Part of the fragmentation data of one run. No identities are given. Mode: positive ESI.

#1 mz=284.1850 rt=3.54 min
102.947 <32> 105.034 <446> 106.037 <125> 107.049 <35> 163.075 <1000> 197.012 <69> 204.031 <38> 219.018 <36> 237.028 <39> 243.011 <32> 244.064 <147> 248.172 <32> 261.021 <36>

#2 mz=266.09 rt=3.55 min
105.034 <1000> 130.979 <186> 148.990 <87> 150.984 <146> 163.075 <299> 182.974 <126> 187.005 <26> 191.015 <40> 194.975 <24> 200.985 <53> 207.032 <39> 209.025 <66> 212.984 <108> 235.005 <299> 243.061 <31> 253.015 <589>

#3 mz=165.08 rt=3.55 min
105.034 <754> 106.037 <775> 107.040 <916> 116.966 <37> 118.963 <61> 119.086 <24> 139.982 <25> 141.978 <441> 147.117 <22> 165.081 <1000>

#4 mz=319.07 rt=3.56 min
105.034 <139> 202.980 <31> 220.992 <224> 243.013 <166> 261.023 <1000> 275.039 <127> 301.055 <80> 319.066 <73>

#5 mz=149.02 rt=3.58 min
105.034 <1000> 106.037 <28> 107.086 <43> 121.029 <133> 121.101 <49> 131.049 <27> 149.023 <767>

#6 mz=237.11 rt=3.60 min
105.034 <1000> 105.070 <24> 107.086 <31> 109.065 <25> 109.101 <36> 115.076 <329> 121.101 <38> 135.117 <35> 151.112 <25> 163.075 <575> 163.112 <26> 173.132 <23> 197.012 <33>

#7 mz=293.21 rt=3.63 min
105.070 <311> 107.086 <647> 109.102 <272> 119.086 <439> 121.101 <375> 123.081 <316> 125.096 <402> 131.086 <400> 133.101 <551> 135.117 <251> 137.096 <330> 145.101 <301> 147.117 <510> 149.096 <452> 151.112 <937> 159.117 <295> 163.112 <398> 165.091 <277> 183.102 <255> 257.189 <264> 275.200 <1000> 293.210 <662>

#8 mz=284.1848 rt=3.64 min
105.034 <572> 105.849 <38> 106.037 <198> 130.845 <37> 163.075 <1000> 181.008 <49> 197.012 <428> 215.022 <86> 220.993 <44> 236.228 <38> 243.061 <70> 243.097 <39> 244.064 <80>

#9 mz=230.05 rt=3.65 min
109.101 <27> 110.105 <47> 129.000 <52> 130.979 <556> 146.974 <352> 148.989 <602> 164.985 <109> 187.005 <260> 189.020 <69> 205.016 <1000> 207.031 <919>

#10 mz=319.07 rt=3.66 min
105.034 <166> 116.966 <25> 202.980 <38> 220.992 <294> 243.013 <168> 261.023 <1000> 275.039 <573> 301.054 <275>

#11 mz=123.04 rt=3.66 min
100.025 <32> 105.034 <1000> 117.966 <25>

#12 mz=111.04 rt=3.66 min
111.044 <304> 111.081 <1000>

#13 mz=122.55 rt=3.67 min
100.024 <51> 105.034 <1000> 105.044 <138> 116.966 <142> 117.966 <89>

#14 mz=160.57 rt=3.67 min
105.034 <302> 105.070 <43> 106.037 <151> 113.964 <44> 114.971 <327> 119.085 <32> 131.002 <23> 133.065 <59> 133.101 <36> 137.987 <1000>

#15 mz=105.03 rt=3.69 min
103.055 <20> 105.034 <1000>

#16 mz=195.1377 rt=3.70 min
105.034 <73> 105.070 <129> 107.049 <52> 107.086 <494> 109.101 <64> 111.081 <119> 117.070 <259> 119.086 <107> 121.065 <162> 121.101 <278> 123.117 <91> 131.085 <288> 133.101 <809> 135.080 <133> 135.117 <1000> 149.096 <68> 149.132 <740> 151.111 <158> 159.117 <616> 167.143 <60> 177.127 <452> 195.138 <976>

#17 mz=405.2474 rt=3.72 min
107.086 <224> 109.102 <29> 125.096 <1000> 135.080 <69> 143.107 <136> 153.091 <115> 171.101 <235> 189.112 <942> 199.132 <62> 217.143 <462> 227.127 <442> 245.138 <473> 277.181 <33> 295.191 <33> 369.228 <162> 387.238 <289>

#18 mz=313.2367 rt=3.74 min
105.070 <248> 107.086 <584> 109.101 <730> 111.081 <273> 119.086 <363> 121.101 <599> 123.081 <303> 123.117 <225> 125.096 <508> 133.101 <466> 135.117 <542> 137.096 <312> 139.112 <539> 147.117 <411> 149.132 <466> 151.112 <302> 155.106 <223> 161.132 <258> 165.127 <339> 173.117 <231> 277.216 <1000> 295.225 <236>

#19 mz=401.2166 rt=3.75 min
107.086 <180> 111.081 <558> 121.065 <30> 125.096 <1000> 129.091 <128> 135.081 <103> 139.075 <130> 143.106 <69> 153.091 <91> 157.086 <377> 171.101 <137> 175.096 <586> 189.112 <551> 213.112 <256> 227.127 <348> 245.138 <23> 383.208 <33> 401.215 <490>

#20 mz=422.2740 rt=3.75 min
107.086 <152> 125.096 <800> 133.102 <23> 135.080 <42> 143.107 <150> 153.090 <99> 171.101 <235> 189.112 <1000> 199.132 <42> 217.143 <718> 227.127 <488> 227.147 <28> 238.267 <21> 245.138 <688> 295.190 <35> 369.228 <344> 387.237 <706>

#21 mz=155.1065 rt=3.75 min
107.086 <28> 109.065 <22> 109.101 <1000> 111.081 <25> 113.964 <201> 119.086 <32> 131.974 <50> 137.096 <155> 155.106 <63>

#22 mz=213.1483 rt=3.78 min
105.070 <96> 107.086 <625> 109.065 <58> 109.101 <77> 111.081 <263> 117.070 <207> 119.086 <62> 121.065 <76> 121.101 <436> 123.117 <155> 131.086 <232> 133.101 <480> 135.081 <68> 135.117 <480> 139.111 <41> 149.132 <1000> 151.112 <59> 157.086 <26> 159.117 <505> 167.142 <51> 177.127 <181> 195.138 <189>

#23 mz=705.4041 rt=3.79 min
131.085 <43> 253.054 <221> 257.065 <80> 261.107 <107> 267.069 <38> 275.076 <200> 279.070 <257> 293.085 <257> 339.144 <269> 357.154 <425> 357.201 <108> 375.164 <1000> 375.212 <872> 389.143 <163> 393.152 <218> 411.164 <306> 423.203 <40> 429.175 <185> 433.184 <192> 451.198 <92> 515.263 <113> 533.274 <99>

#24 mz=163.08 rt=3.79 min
105.034 <723> 116.966 <178> 139.982 <1000>

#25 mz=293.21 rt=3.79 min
105.070 <365> 107.086 <515> 109.101 <302> 119.086 <540> 121.101 <378> 123.042 <281> 123.081 <342> 125.096 <310> 131.085 <227> 133.101 <377> 137.096 <315> 145.101 <298> 147.117 <434> 149.096 <632> 151.112 <754> 159.117 <322> 163.112 <346> 165.127 <214> 177.127 <260> 257.190 <239> 275.200 <1000> 293.211 <906>

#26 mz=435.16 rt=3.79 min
235.094 <11> 243.084 <5> 293.135 <31> 347.110 <10> 377.232 <20> 417.266 <25> 435.163 <1000>

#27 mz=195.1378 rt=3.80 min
105.070 <172> 107.086 <603> 109.065 <81> 109.101 <73> 111.081 <135> 117.070 <312> 119.086 <77> 121.065 <158> 121.101 <322> 123.117 <74> 131.085 <341> 133.101 <928> 135.081 <157> 135.117 <1000> 139.075 <23> 147.117 <36> 149.096 <33> 149.132 <802> 151.112 <183> 159.117 <694> 177.127 <481> 195.138 <986>

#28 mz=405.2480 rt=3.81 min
107.086 <199> 109.101 <22> 125.096 <1000> 135.080 <64> 143.106 <147> 153.091 <115> 171.101 <260> 189.112 <925> 199.132 <57> 217.143 <382> 227.127 <452> 245.138 <436> 277.180 <24> 295.191 <39> 369.227 <172> 387.237 <323>

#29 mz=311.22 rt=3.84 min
105.070 <345> 107.086 <646> 109.101 <461> 111.081 <379> 119.086 <413> 121.101 <523> 123.081 <742> 125.096 <770> 127.112 <303> 131.085 <313> 133.101 <452> 137.096 <344> 139.112 <331> 145.101 <316> 147.116 <414> 149.096 <403> 155.107 <307> 163.112 <365> 177.127 <289> 257.189 <323> 275.200 <1000> 293.210 <892>

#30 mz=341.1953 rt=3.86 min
107.086 <448> 109.065 <266> 109.101 <246> 119.086 <255> 123.080 <234> 125.096 <482> 135.080 <259> 135.117 <271> 137.096 <236> 147.117 <205> 149.060 <526> 153.091 <1000> 155.106 <306> 165.091 <203> 167.106 <139> 183.138 <266> 189.112 <210> 277.179 <270> 287.163 <245> 305.174 <331> 305.210 <394> 341.192 <288>

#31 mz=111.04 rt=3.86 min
111.044 <192> 111.081 <1000> 111.092 <135>

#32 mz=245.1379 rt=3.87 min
107.086 <186> 109.101 <26> 111.080 <25> 125.096 <1000> 135.080 <118> 143.106 <25> 153.091 <73> 171.102 <170> 171.114 <24> 189.112 <679> 227.127 <142> 227.183 <31> 245.137 <497>

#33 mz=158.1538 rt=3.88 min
102.092 <177> 106.992 <229> 116.107 <10> 125.003 <294> 158.154 <1000>

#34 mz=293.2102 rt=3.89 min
105.070 <291> 107.086 <354> 109.101 <321> 111.081 <239> 119.086 <314> 121.101 <249> 123.081 <421> 125.096 <255> 127.112 <302> 133.101 <304> 137.096 <255> 145.101 <259> 147.117 <305> 149.096 <433> 151.112 <379> 159.117 <309> 163.111 <310> 165.127 <255> 177.127 <346> 257.189 <225> 275.199 <803> 293.211 <1000>

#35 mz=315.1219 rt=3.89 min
105.034 <44> 109.101 <24> 149.060 <172> 153.070 <33> 181.064 <29> 209.059 <1000> 253.086 <770>

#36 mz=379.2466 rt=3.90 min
105.070 <304> 107.086 <355> 109.065 <426> 109.101 <326> 111.081 <291> 119.085 <299> 123.081 <300> 125.060 <321> 125.096 <576> 127.076 <334> 127.112 <796> 133.101 <457> 135.080 <400> 139.075 <301> 141.090 <392> 145.101 <333> 151.112 <392> 153.091 <530> 155.106 <397> 159.116 <297> 209.117 <928> 379.247 <1000>

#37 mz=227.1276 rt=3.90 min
107.086 <158> 109.101 <130> 111.081 <31> 121.101 <28> 123.080 <45> 125.059 <31> 125.096 <497> 127.112 <17> 135.080 <70> 149.133 <33> 151.112 <178> 153.055 <16> 153.091 <51> 163.111 <42> 167.070 <27> 171.101 <68> 173.132 <36> 189.112 <303> 191.143 <30> 209.117 <31> 209.153 <73> 227.127 <1000>

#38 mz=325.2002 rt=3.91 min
107.086 <452> 109.065 <289> 109.102 <397> 111.081 <328> 119.085 <319> 121.101 <348> 123.080 <530> 125.097 <488> 135.080 <396> 137.096 <595> 145.101 <304> 149.096 <347> 151.075 <470> 151.111 <295> 153.091 <303> 155.107 <280> 163.112 <334> 179.107 <303> 261.185 <456> 289.180 <915> 307.189 <613> 325.197 <1000>

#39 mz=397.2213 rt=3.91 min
107.086 <256> 109.065 <45> 109.102 <123> 111.080 <57> 121.101 <55> 123.080 <66> 125.096 <1000> 127.112 <143> 135.080 <138> 143.107 <70> 145.101 <29> 147.117 <51> 153.091 <237> 155.107 <110> 171.102 <251> 189.112 <878> 191.106 <46> 209.116 <160> 227.127 <730> 245.137 <184> 379.209 <30> 397.218 <506>

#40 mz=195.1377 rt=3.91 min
105.034 <785> 105.070 <158> 107.086 <701> 109.102 <223> 111.081 <245> 117.070 <160> 121.065 <187> 121.101 <477> 131.086 <255> 133.101 <451> 135.080 <241> 135.117 <1000> 149.060 <584> 149.132 <669> 151.112 <99> 159.117 <635> 163.038 <135> 177.054 <225> 177.091 <170> 177.127 <387> 177.164 <217> 195.137 <768>

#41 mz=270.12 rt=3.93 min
136.112 <24> 176.143 <454> 184.052 <109> 194.073 <65> 212.083 <581> 252.115 <1000>

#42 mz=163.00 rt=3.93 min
105.034 <309> 116.966 <248> 139.982 <1000>

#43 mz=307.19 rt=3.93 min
105.070 <102> 107.086 <98> 109.065 <95> 109.101 <104> 119.086 <94> 121.065 <90> 123.080 <119> 125.096 <79> 135.080 <83> 149.059 <124> 149.096 <107> 153.091 <78> 163.075 <109> 163.111 <112> 191.107 <125> 193.122 <124> 203.107 <111> 221.116 <80> 261.184 <96> 271.169 <84> 289.180 <304> 307.188 <1000>

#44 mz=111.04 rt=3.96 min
105.045 <1000>

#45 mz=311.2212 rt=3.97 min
107.086 <226> 109.101 <363> 119.086 <192> 121.101 <145> 123.081 <141> 125.096 <409> 133.101 <152> 135.117 <140> 137.096 <164> 139.112 <387> 149.096 <185> 151.112 <335> 155.106 <216> 163.112 <374> 165.127 <145> 177.127 <187> 195.138 <197> 223.133 <167> 257.190 <137> 275.200 <447> 293.211 <1000> 311.218 <216>

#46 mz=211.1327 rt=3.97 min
105.034 <170> 105.070 <293> 107.049 <111> 107.086 <153> 109.065 <88> 111.044 <171> 111.081 <216> 119.086 <326> 121.101 <172> 129.070 <234> 131.085 <236> 133.101 <335> 147.080 <87> 147.117 <412> 149.060 <309> 149.096 <199> 157.101 <458> 165.127 <88> 175.111 <474> 175.148 <90> 193.122 <1000> 211.132 <456>

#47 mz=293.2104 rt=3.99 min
105.070 <82> 107.086 <141> 109.101 <98> 119.086 <93> 121.101 <78> 123.081 <103> 127.112 <82> 133.101 <91> 135.117 <71> 145.101 <96> 147.117 <73> 149.096 <162> 151.112 <410> 153.091 <88> 159.117 <99> 163.112 <234> 165.127 <124> 177.128 <104> 187.112 <82> 223.132 <186> 275.200 <220> 293.210 <1000>

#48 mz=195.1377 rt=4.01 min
105.070 <201> 107.086 <834> 109.065 <135> 109.101 <214> 111.081 <227> 117.070 <335> 121.065 <286> 121.101 <590> 131.085 <331> 133.101 <543> 135.080 <190> 135.117 <822> 139.039 <162> 149.096 <158> 149.132 <989> 151.112 <189> 159.117 <798> 163.075 <139> 177.091 <142> 177.127 <583> 177.164 <175> 195.137 <1000>

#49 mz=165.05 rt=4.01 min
100.952 <31> 109.102 <31> 116.966 <62> 118.963 <88> 119.085 <30> 121.028 <1000> 123.044 <31> 123.080 <39> 137.096 <26> 139.982 <25> 141.978 <605> 147.080 <24>

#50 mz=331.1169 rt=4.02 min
105.034 <104> 113.096 <32> 121.028 <410> 149.060 <718> 165.054 <1000> 277.215 <34> 295.227 <31> 331.117 <24>

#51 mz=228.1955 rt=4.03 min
105.070 <97> 107.086 <101> 109.101 <931> 111.081 <121> 111.117 <72> 119.086 <274> 121.102 <68> 123.080 <76> 123.117 <146> 125.096 <62> 129.091 <35> 133.101 <300> 135.117 <68> 137.096 <142> 147.117 <201> 149.132 <93> 151.112 <59> 151.148 <181> 175.148 <1000> 193.159 <317> 211.169 <71> 228.195 <66>

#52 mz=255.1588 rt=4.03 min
107.086 <46> 109.101 <156> 111.081 <34> 121.101 <27> 123.080 <25> 123.117 <28> 125.096 <48> 135.080 <35> 135.117 <42> 137.096 <69> 139.075 <139> 149.133 <119> 151.112 <37> 151.148 <120> 153.091 <33> 167.143 <90> 175.148 <27> 191.143 <61> 193.158 <42> 195.138 <1000> 199.096 <26> 255.156 <38>

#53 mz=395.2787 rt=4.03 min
107.086 <462> 109.101 <320> 119.086 <203> 121.101 <207> 123.080 <260> 125.096 <1000> 127.076 <244> 127.112 <802> 133.101 <240> 147.117 <260> 149.096 <250> 151.112 <268> 155.107 <644> 165.127 <406> 173.132 <227> 183.137 <205> 189.127 <435> 191.143 <369> 193.159 <340> 207.138 <263> 209.153 <386> 221.153 <328>

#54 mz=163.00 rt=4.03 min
105.034 <387> 116.966 <239> 139.982 <1000>

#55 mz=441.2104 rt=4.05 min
105.070 <183> 107.086 <207> 117.070 <589> 119.086 <152> 121.065 <207> 125.096 <168> 128.062 <116> 129.070 <163> 131.086 <353> 133.101 <159> 141.070 <66> 143.085 <1000> 145.101 <123> 147.081 <165> 155.085 <221> 157.101 <212> 159.116 <350> 161.096 <75> 168.093 <123> 183.117 <163> 201.127 <373> 261.148 <79>

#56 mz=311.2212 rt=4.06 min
107.086 <200> 109.101 <421> 119.086 <201> 121.101 <176> 125.096 <303> 133.101 <264> 135.117 <151> 137.096 <194> 139.112 <528> 149.096 <154> 151.112 <467> 155.106 <294> 159.117 <187> 161.096 <173> 163.112 <261> 165.127 <139> 177.127 <278> 179.106 <202> 195.138 <140> 257.189 <126> 275.200 <560> 293.210 <1000>

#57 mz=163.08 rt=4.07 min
105.034 <350> 116.966 <283> 139.982 <1000>

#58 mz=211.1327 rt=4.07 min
105.034 <500> 105.070 <141> 107.086 <101> 109.065 <83> 109.101 <59> 111.080 <86> 113.060 <96> 119.086 <190> 121.101 <51> 129.070 <68> 131.085 <86> 133.101 <193> 137.096 <56> 147.117 <161> 149.060 <1000> 149.096 <68> 153.091 <63> 157.101 <187> 175.112 <260> 175.148 <84> 193.122 <501> 211.133 <166>

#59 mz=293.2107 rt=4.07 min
105.070 <167> 107.086 <219> 109.101 <182> 119.086 <164> 121.101 <155> 123.081 <141> 125.096 <119> 127.112 <138> 131.086 <144> 133.101 <224> 137.096 <171> 145.101 <129> 147.117 <219> 149.096 <366> 151.112 <796> 159.116 <172> 163.111 <306> 165.127 <147> 177.127 <202> 257.189 <143> 275.200 <941> 293.211 <1000>

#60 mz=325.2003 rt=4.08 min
107.086 <323> 109.102 <468> 119.086 <323> 121.101 <257> 123.081 <264> 125.096 <287> 137.096 <279> 145.101 <318> 149.096 <330> 151.112 <281> 153.091 <316> 163.112 <314> 179.107 <365> 191.106 <242> 209.117 <337> 243.174 <356> 261.184 <667> 271.170 <238> 279.195 <272> 289.180 <745> 307.190 <625> 325.199 <1000>

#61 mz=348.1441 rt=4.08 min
105.034 <83> 109.101 <36> 121.029 <217> 149.060 <710> 155.106 <50> 165.055 <1000> 173.117 <72> 249.185 <22>

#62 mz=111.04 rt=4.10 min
102.207 <137> 111.044 <1000>

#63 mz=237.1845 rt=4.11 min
105.070 <136> 107.086 <274> 109.065 <217> 109.101 <217> 119.086 <118> 121.101 <151> 123.080 <80> 123.117 <136> 125.096 <120> 127.112 <719> 133.101 <425> 139.112 <74> 143.107 <125> 145.101 <214> 147.117 <87> 151.112 <1000> 155.107 <218> 159.117 <98> 191.143 <71> 201.163 <79> 219.174 <82> 237.185 <98>

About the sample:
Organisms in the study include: Homo sapiens, Felis catus
Instrument: qExactive
Study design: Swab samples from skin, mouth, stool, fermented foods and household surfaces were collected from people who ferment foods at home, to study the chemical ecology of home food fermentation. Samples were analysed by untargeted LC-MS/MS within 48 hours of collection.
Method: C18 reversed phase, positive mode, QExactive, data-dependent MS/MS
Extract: 70% methanol swab extract
Data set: Fermentation Festival Samples GNPS
Tags: Fermentation
